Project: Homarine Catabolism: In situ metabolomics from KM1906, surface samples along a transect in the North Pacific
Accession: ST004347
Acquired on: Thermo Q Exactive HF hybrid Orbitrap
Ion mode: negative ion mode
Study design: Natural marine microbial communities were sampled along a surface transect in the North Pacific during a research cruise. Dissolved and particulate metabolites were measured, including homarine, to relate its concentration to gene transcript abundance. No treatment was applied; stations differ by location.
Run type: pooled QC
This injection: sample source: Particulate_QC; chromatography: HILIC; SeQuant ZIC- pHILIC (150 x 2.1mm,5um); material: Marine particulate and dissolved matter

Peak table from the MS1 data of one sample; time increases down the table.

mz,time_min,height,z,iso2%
253.075,11.01,4.9e4,-,-
154.061,11.02,1.4e5,-,-
165.040,11.02,7.5e4,-,-
190.900,11.02,4.6e4,-,-
286.912,11.04,2.9e5,-,-
212.862,11.04,2.4e5,-,-
216.856,11.04,1.8e5,-,-
288.909,11.04,1.2e5,-,-
116.917,11.04,1.2e5,-,-
227.020,11.04,9.8e4,-,-
233.908,11.04,9.4e4,-,-
170.913,11.05,4.0e5,-,-
219.927,11.05,3.8e5,-,-
214.859,11.05,3.2e5,-,-
190.876,11.05,2.9e5,-,-
159.905,11.05,2.3e5,-,-
184.893,11.05,2.3e5,-,-
79.956,11.05,1.7e5,-,-
162.842,11.05,1.7e5,-,-
189.880,11.05,1.6e5,-,-
186.891,11.05,1.5e5,-,-
80.964,11.05,1.3e5,-,-
172.910,11.05,1.3e5,-,-
171.914,11.05,1.2e5,-,-
169.917,11.05,1.2e5,-,-
159.066,11.05,5.5e4,-,-
292.072,11.07,3.3e5,-,-
152.947,11.07,3.1e5,-,-
242.080,11.07,2.3e5,-,-
161.841,11.07,2.3e5,-,-
159.844,11.07,2.2e5,-,-
110.933,11.07,2.1e5,-,-
294.069,11.07,9.3e4,-,-
136.862,11.07,7.1e4,-,-
166.927,11.08,2.7e5,-,-
176.825,11.08,2.3e5,-,-
132.867,11.08,2.3e5,-,-
134.864,11.08,1.9e5,-,-
167.836,11.08,1.7e5,-,-
151.950,11.08,1.7e5,-,-
169.833,11.08,1.6e5,-,-
136.891,11.08,1.5e5,-,-
208.941,11.08,1.4e5,-,-
224.918,11.08,7.3e4,-,-
91.058,11.10,1.6e5,-,-
181.997,11.10,6.9e4,-,-
211.278,11.10,6.7e4,-,-
88.039,11.11,1.7e5,-,-
330.061,11.11,1.1e5,-,-
257.939,11.11,1.1e5,-,-
187.061,11.11,4.8e4,-,-
145.061,11.13,3.8e5,-,-
61.001,11.13,1.6e5,-,-
61.115,11.13,8.1e4,-,-
135.960,11.13,7.6e4,-,-
138.913,11.13,4.8e4,-,-
205.071,11.14,6.7e4,-,-
174.940,11.16,2.1e5,-,-
237.002,11.16,1.7e5,-,-
208.950,11.16,1.2e5,-,-
94.963,11.16,1.1e5,-,-
191.975,11.17,2.2e5,-,-
154.947,11.17,2.1e5,-,-
197.021,11.17,2.1e5,-,-
149.962,11.17,1.4e5,-,-
212.240,11.17,9.1e4,-,-
157.000,11.17,6.9e4,-,-
145.013,11.17,6.3e4,-,-
210.986,11.17,6.1e4,-,-
123.905,11.17,4.8e4,-,-
280.104,11.19,4.0e5,-,-
256.096,11.19,2.9e5,-,-
321.050,11.19,1.8e5,-,-
102.988,11.19,9.7e4,-,-
78.958,11.19,9.7e4,-,-
226.048,11.19,6.9e4,-,-
348.870,11.19,6.8e4,-,-
164.939,11.19,6.7e4,-,-
263.912,11.19,4.7e4,-,-
289.042,11.21,1.4e5,-,-
212.018,11.21,1.1e5,-,-
193.973,11.21,7.9e4,-,-
206.163,11.21,6.2e4,-,-
224.038,11.21,4.6e4,-,-
152.995,11.21,4.5e4,-,-
127.050,11.22,1.4e5,-,-
191.056,11.22,1.3e5,-,-
93.020,11.22,9.1e4,-,-
283.630,11.22,4.6e4,-,-
156.000,11.24,2.6e5,-,-
168.015,11.24,1.7e5,-,-
222.929,11.24,8.9e4,-,-
243.033,11.24,7.6e4,-,-
138.032,11.24,7.2e4,-,-
195.051,11.25,4.1e5,-,-
287.125,11.25,1.9e5,-,-
131.045,11.25,1.7e5,-,-
150.958,11.25,1.5e5,-,-
185.041,11.25,1.2e5,-,-
175.061,11.25,1.1e5,-,-
207.953,11.25,1.1e5,-,-
128.034,11.25,9.0e4,-,-
300.924,11.25,5.4e4,-,-
192.972,11.27,2.6e5,-,-
143.107,11.27,2.3e5,-,-
190.918,11.27,8.9e4,-,-
173.045,11.27,8.5e4,-,-
118.050,11.27,5.1e4,-,-
219.051,11.28,3.3e5,-,-
129.055,11.28,8.5e4,-,-
146.024,11.28,6.8e4,-,-
214.934,11.28,5.9e4,-,-
123.949,11.28,5.4e4,-,-
86.024,11.30,5.4e4,-,-
96.976,11.31,4.1e5,-,-
122.032,11.31,6.3e4,-,-
136.978,11.31,6.0e4,-,-
118.040,11.33,1.3e5,-,-
272.924,11.33,4.7e4,-,-
131.035,11.34,1.4e5,-,-
157.997,11.34,7.9e4,-,-
227.202,11.34,5.4e4,-,-
61.001,11.36,1.9e5,-,-
80.011,11.36,7.9e4,-,-
71.013,11.38,1.9e5,-,-
256.947,11.38,6.8e4,-,-
109.040,11.39,4.0e5,-,-
212.132,11.39,1.2e5,-,-
259.041,11.39,1.1e5,-,-
187.061,11.39,8.0e4,-,-
198.078,11.39,6.6e4,-,-
108.019,11.39,5.9e4,-,-
137.035,11.39,5.4e4,-,-
145.051,11.41,2.2e5,-,-
92.024,11.41,1.6e5,-,-
189.077,11.41,1.2e5,-,-
159.067,11.41,1.2e5,-,-
122.035,11.41,1.2e5,-,-
107.043,11.41,1.0e5,-,-
227.015,11.41,9.4e4,-,-
107.024,11.41,9.3e4,-,-
251.018,11.41,8.2e4,-,-
147.067,11.41,7.1e4,-,-
162.066,11.41,6.4e4,-,-
186.078,11.41,6.4e4,-,-
259.013,11.42,6.6e4,-,-
103.039,11.42,5.2e4,-,-
336.327,11.42,4.7e4,-,-
100.984,11.44,1.7e5,-,-
104.034,11.44,1.4e5,-,-
174.889,11.44,1.1e5,-,-
110.035,11.44,7.7e4,-,-
61.001,11.45,2.8e5,-,-
286.070,11.45,6.6e4,-,-
337.906,11.45,6.6e4,-,-
142.962,11.45,6.1e4,-,-
144.014,11.45,5.1e4,-,-
157.000,11.45,4.6e4,-,-
92.049,11.47,2.1e5,-,-
212.015,11.47,7.1e4,-,-
249.977,11.48,3.0e5,-,-
77.968,11.48,1.8e5,-,-
235.953,11.48,7.7e4,-,-
346.872,11.48,7.4e4,-,-
325.185,11.48,7.3e4,-,-
90.009,11.48,5.8e4,-,-
114.935,11.48,4.9e4,-,-
209.934,11.50,1.2e5,-,-
72.992,11.50,6.4e4,-,-
147.029,11.50,6.0e4,-,-
78.918,11.51,2.5e5,-,-
141.000,11.51,2.1e5,-,-
249.970,11.51,9.0e4,-,-
473.283,11.51,5.0e4,-,-
171.067,11.53,1.7e5,-,-
187.097,11.53,5.8e4,-,-
109.941,11.53,5.3e4,-,-
166.054,11.54,3.2e5,-,-
101.060,11.54,1.9e5,-,-
254.029,11.56,1.3e5,-,-
114.019,11.56,7.9e4,-,-
168.948,11.56,5.8e4,-,-
61.017,11.57,3.3e5,-,-
80.916,11.57,2.7e5,-,-
212.235,11.57,1.5e5,-,-
61.001,11.57,1.2e5,-,-
113.023,11.57,5.7e4,-,-
211.911,11.59,1.9e5,-,-
288.909,11.59,1.5e5,-,-
148.112,11.59,8.5e4,-,-
88.039,11.59,8.0e4,-,-
93.008,11.59,6.9e4,-,-
94.931,11.59,6.2e4,-,-
61.017,11.60,2.7e5,-,-
129.091,11.60,1.5e5,-,-
212.240,11.60,1.1e5,-,-
346.056,11.62,1.6e5,-,-
61.115,11.62,1.3e5,-,-
143.071,11.62,7.0e4,-,-
211.931,11.62,6.9e4,-,-
286.912,11.63,2.8e5,-,-
212.017,11.63,1.1e5,-,-
232.924,11.65,3.1e5,-,-
391.123,11.65,1.9e5,-,-
377.086,11.65,1.7e5,-,-
208.082,11.65,1.2e5,-,-
363.079,11.65,8.9e4,-,-
388.123,11.65,8.7e4,-,-
111.055,11.65,7.2e4,-,-
374.115,11.65,6.0e4,-,-
256.947,11.65,6.0e4,-,-
375.119,11.66,2.6e5,-,-
188.056,11.66,1.1e5,-,-
375.131,11.66,1.1e5,-,-
237.124,11.66,1.0e5,-,-
116.949,11.66,9.7e4,-,-
391.021,11.66,8.6e4,-,-
379.083,11.66,7.3e4,-,-
109.941,11.69,6.4e4,-,-
74.024,11.71,1.9e5,-,-
257.939,11.71,6.5e4,-,-
141.000,11.72,2.2e5,-,-
115.039,11.72,1.5e5,-,-
355.154,11.72,9.6e4,-,-
151.039,11.72,5.6e4,-,-
173.082,11.72,5.2e4,-,-
83.024,11.74,4.3e5,-,-
65.013,11.74,1.7e5,-,-
82.029,11.74,1.4e5,-,-
122.035,11.74,1.1e5,-,-
65.997,11.74,9.7e4,-,-
186.078,11.74,9.7e4,-,-
96.008,11.74,7.7e4,-,-
124.051,11.74,7.0e4,-,-
152.947,11.74,6.6e4,-,-
214.934,11.74,5.6e4,-,-
138.066,11.74,5.5e4,-,-
109.040,11.75,4.3e5,-,-
91.029,11.75,3.4e5,-,-
145.051,11.75,2.9e5,-,-
130.040,11.75,2.1e5,-,-
120.056,11.75,2.0e5,-,-
121.051,11.75,1.9e5,-,-
148.051,11.75,1.9e5,-,-
174.954,11.75,1.8e5,-,-
133.051,11.75,1.8e5,-,-
68.013,11.75,1.6e5,-,-
150.066,11.75,1.6e5,-,-
171.067,11.75,1.6e5,-,-
118.040,11.75,1.5e5,-,-
134.035,11.75,1.5e5,-,-
131.035,11.75,1.5e5,-,-
163.062,11.75,1.5e5,-,-
157.051,11.75,1.4e5,-,-
166.028,11.75,1.4e5,-,-
105.045,11.75,1.4e5,-,-
159.067,11.75,1.2e5,-,-
123.055,11.75,1.1e5,-,-
147.067,11.75,1.1e5,-,-
187.061,11.75,7.9e4,-,-
110.035,11.75,7.7e4,-,-
189.077,11.75,7.6e4,-,-
162.066,11.75,7.4e4,-,-
121.040,11.75,6.4e4,-,-
164.071,11.75,6.3e4,-,-
352.045,11.77,1.4e5,-,-
155.946,11.77,1.1e5,-,-
192.951,11.77,8.6e4,-,-
72.992,11.77,5.0e4,-,-
173.957,11.78,2.3e5,-,-
136.957,11.80,1.3e5,-,-
171.138,11.80,1.1e5,-,-
174.974,11.80,5.0e4,-,-
103.039,11.81,5.4e4,-,-
165.040,11.83,5.7e4,-,-
252.884,11.84,5.6e4,-,-
188.023,11.86,1.6e5,-,-
175.061,11.86,1.1e5,-,-
311.169,11.86,8.4e4,-,-
202.003,11.88,2.9e5,-,-
78.966,11.88,1.8e5,-,-
272.054,11.88,1.3e5,-,-
129.018,11.88,6.4e4,-,-
123.901,11.89,1.4e5,-,-
63.961,11.89,5.3e4,-,-
245.017,11.91,6.8e4,-,-
339.024,11.92,2.5e5,-,-
244.016,11.92,2.3e5,-,-
259.994,11.92,1.2e5,-,-
246.014,11.92,8.9e4,-,-
226.018,11.92,7.3e4,-,-
168.015,11.92,7.0e4,-,-
164.939,11.92,5.7e4,-,-
137.940,11.94,2.4e5,-,-
168.027,11.94,2.1e5,-,-
227.019,11.94,9.7e4,-,-
339.036,11.94,8.4e4,-,-
357.035,11.94,7.6e4,-,-
315.069,11.94,7.3e4,-,-
355.002,11.94,6.8e4,-,-
310.902,11.94,5.2e4,-,-
471.944,11.95,6.2e4,-,-
216.135,11.97,8.7e4,-,-
61.017,11.98,1.4e5,-,-
131.082,11.98,1.0e5,-,-
174.088,11.98,7.0e4,-,-
174.961,11.98,5.7e4,-,-
254.882,12.00,6.4e4,-,-
217.083,12.01,8.3e4,-,-
145.051,12.04,2.7e5,-,-
122.035,12.04,1.1e5,-,-
81.045,12.04,1.0e5,-,-
95.024,12.04,6.3e4,-,-
214.080,12.06,4.0e5,-,-
199.170,12.06,1.4e5,-,-
212.133,12.06,1.3e5,-,-
227.015,12.06,1.1e5,-,-
210.059,12.07,2.8e5,-,-
120.056,12.07,1.6e5,-,-
160.061,12.07,1.2e5,-,-
93.019,12.07,6.1e4,-,-
68.024,12.07,5.0e4,-,-
109.941,12.09,5.8e4,-,-
166.927,12.09,4.9e4,-,-
142.962,12.10,5.4e4,-,-
191.056,12.10,5.0e4,-,-
192.951,12.12,8.3e4,-,-
103.039,12.12,4.5e4,-,-
214.081,12.13,3.9e5,-,-
61.001,12.13,2.4e5,-,-
161.045,12.13,1.6e5,-,-
75.008,12.13,1.4e5,-,-
187.097,12.13,6.7e4,-,-
157.000,12.13,5.5e4,-,-
141.000,12.18,2.3e5,-,-
61.017,12.19,3.0e5,-,-
254.882,12.19,6.6e4,-,-
346.872,12.19,6.4e4,-,-
211.912,12.21,2.0e5,-,-
193.071,12.21,1.5e5,-,-
212.017,12.21,1.2e5,-,-
74.024,12.21,7.0e4,-,-
273.038,12.21,6.5e4,-,-
151.039,12.21,5.5e4,-,-
503.162,12.22,1.3e5,-,-
429.125,12.22,7.7e4,-,-
222.929,12.22,6.4e4,-,-
114.019,12.22,5.9e4,-,-
88.039,12.24,9.1e4,-,-
182.058,12.24,8.8e4,-,-
203.935,12.24,6.3e4,-,-
112.998,12.25,7.8e4,-,-
134.046,12.25,6.5e4,-,-
199.007,12.25,6.1e4,-,-
164.939,12.27,6.6e4,-,-
135.035,12.27,5.6e4,-,-
209.934,12.27,5.5e4,-,-
109.040,12.28,3.7e5,-,-
140.965,12.28,3.2e5,-,-
82.029,12.28,1.3e5,-,-
124.051,12.28,6.2e4,-,-
66.009,12.28,6.1e4,-,-
90.009,12.28,5.6e4,-,-
96.008,12.28,5.5e4,-,-
214.934,12.28,5.2e4,-,-
111.055,12.28,4.9e4,-,-
230.001,12.28,4.9e4,-,-
108.019,12.28,4.6e4,-,-
244.059,12.30,8.7e4,-,-
157.997,12.30,7.0e4,-,-
125.899,12.31,6.2e4,-,-
145.051,12.33,2.5e5,-,-
157.051,12.33,1.7e5,-,-
171.067,12.33,1.6e5,-,-
172.010,12.33,1.3e5,-,-
122.035,12.33,1.0e5,-,-
147.067,12.33,8.1e4,-,-
93.008,12.33,7.5e4,-,-
227.057,12.33,7.5e4,-,-
162.066,12.33,6.6e4,-,-
189.077,12.33,6.3e4,-,-
143.070,12.33,5.7e4,-,-
134.986,12.33,4.7e4,-,-
175.061,12.34,6.1e4,-,-
96.056,12.34,5.7e4,-,-
111.019,12.34,4.7e4,-,-
348.869,12.36,5.4e4,-,-
78.958,12.37,1.3e5,-,-
272.924,12.37,5.8e4,-,-
134.985,12.37,5.6e4,-,-
306.050,12.39,1.7e5,-,-
148.112,12.39,9.3e4,-,-
283.630,12.39,6.0e4,-,-
174.974,12.40,5.1e4,-,-
227.018,12.42,9.3e4,-,-
227.202,12.42,5.8e4,-,-
138.913,12.42,5.3e4,-,-
284.268,12.43,1.0e5,-,-
123.948,12.43,4.9e4,-,-
120.037,12.45,8.5e4,-,-
